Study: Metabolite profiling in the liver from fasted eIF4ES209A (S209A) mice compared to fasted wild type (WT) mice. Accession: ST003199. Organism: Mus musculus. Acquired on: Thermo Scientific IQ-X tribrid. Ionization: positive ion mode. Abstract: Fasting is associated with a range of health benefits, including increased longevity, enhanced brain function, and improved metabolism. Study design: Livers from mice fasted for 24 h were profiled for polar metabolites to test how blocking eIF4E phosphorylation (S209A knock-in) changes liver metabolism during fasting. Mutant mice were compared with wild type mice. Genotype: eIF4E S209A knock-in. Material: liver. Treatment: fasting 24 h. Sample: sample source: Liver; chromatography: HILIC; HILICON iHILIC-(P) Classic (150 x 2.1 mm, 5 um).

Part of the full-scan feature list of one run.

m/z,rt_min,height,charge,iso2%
124.087,1.47,4.5e5,-,-
371.316,1.47,2.7e5,-,-
341.233,1.49,4.6e5,-,-
373.223,1.49,4.6e5,-,-
424.364,1.49,3.8e5,-,-
279.159,1.49,3.8e5,-,-
854.567,1.49,3.8e5,-,-
468.390,1.49,3.7e5,-,-
377.236,1.49,3.7e5,-,-
353.269,1.49,3.6e5,-,-
793.557,1.49,3.4e5,1,-
399.251,1.49,3.3e5,-,-
263.237,1.49,3.3e5,-,-
327.253,1.49,3.2e5,-,-
512.416,1.49,3.1e5,-,-
418.281,1.49,3.0e5,-,-
448.292,1.49,3.0e5,-,-
556.442,1.49,2.5e5,-,-
522.286,1.49,2.5e5,-,-
352.322,1.49,2.1e5,-,-
496.273,1.49,2.1e5,-,-
404.265,1.49,1.5e5,-,-
245.226,1.49,1.0e5,-,-
371.243,1.51,5.5e5,-,-
89.730,1.51,5.3e5,-,-
820.585,1.51,5.1e5,1,-
796.584,1.51,3.1e5,-,-
406.281,1.51,2.5e5,-,-
357.227,1.51,8.7e4,-,-
86.953,1.54,4.2e5,-,-
782.654,1.54,1.9e5,-,-
87.065,1.54,1.8e5,-,-
802.537,1.54,1.2e5,1,-
246.170,1.54,1.1e5,-,-
211.133,1.54,9.3e4,-,-
197.117,1.54,9.2e4,-,-
86.729,1.54,8.8e4,-,-
798.599,1.54,5.3e4,-,-
89.396,1.54,3.9e4,-,-
351.253,1.54,3.9e4,-,-
195.640,1.56,1.2e5,-,-
443.264,1.56,8.4e4,-,-
766.574,1.56,7.4e4,-,-
769.592,1.56,5.8e4,-,-
86.952,1.59,6.1e5,-,-
84.396,1.59,5.1e5,-,-
772.584,1.59,4.2e5,1,-
87.063,1.59,2.6e5,-,-
86.728,1.59,1.4e5,-,-
478.301,1.59,1.2e5,-,-
638.329,1.59,1.0e5,-,-
87.177,1.59,7.7e4,-,-
319.169,1.59,6.6e4,-,-
195.891,1.59,6.5e4,-,-
87.175,1.59,6.0e4,-,-
189.137,1.59,5.0e4,-,-
87.287,1.59,4.9e4,-,-
195.897,1.59,4.4e4,-,-
802.597,1.59,3.9e4,-,-
570.283,1.61,5.1e5,1,-
770.569,1.61,4.5e5,1,-
84.398,1.61,4.2e5,-,-
190.090,1.61,3.0e5,-,-
189.640,1.61,2.7e5,-,-
822.564,1.61,2.7e5,1,-
184.060,1.61,2.4e5,-,-
84.061,1.61,2.3e5,-,-
189.646,1.61,2.0e5,-,-
377.254,1.61,2.0e5,-,-
84.063,1.61,1.7e5,-,-
359.243,1.61,1.6e5,-,-
728.523,1.61,1.5e5,1,-
616.345,1.61,1.4e5,1,-
752.522,1.61,1.4e5,1,-
694.465,1.61,1.4e5,1,-
800.579,1.61,1.3e5,-,-
422.244,1.61,1.3e5,-,-
189.891,1.61,1.2e5,-,-
84.508,1.61,1.2e5,-,-
195.646,1.61,9.6e4,-,-
189.897,1.61,8.9e4,-,-
789.612,1.61,8.2e4,-,-
676.425,1.61,8.1e4,-,-
345.264,1.61,7.2e4,-,-
89.394,1.61,6.9e4,-,-
362.236,1.61,6.3e4,-,-
87.289,1.61,4.7e4,-,-
267.195,1.61,3.7e4,-,-
84.397,1.64,5.7e5,-,-
601.335,1.64,5.1e5,1,-
245.186,1.64,4.9e5,-,-
774.564,1.64,4.8e5,1,23
406.201,1.64,3.8e5,1,-
546.283,1.64,3.7e5,1,-
790.559,1.64,3.3e5,1,-
772.548,1.64,3.1e5,1,-
526.313,1.64,2.7e5,-,-
337.274,1.64,2.5e5,1,-
798.564,1.64,2.4e5,1,-
826.595,1.64,1.7e5,1,-
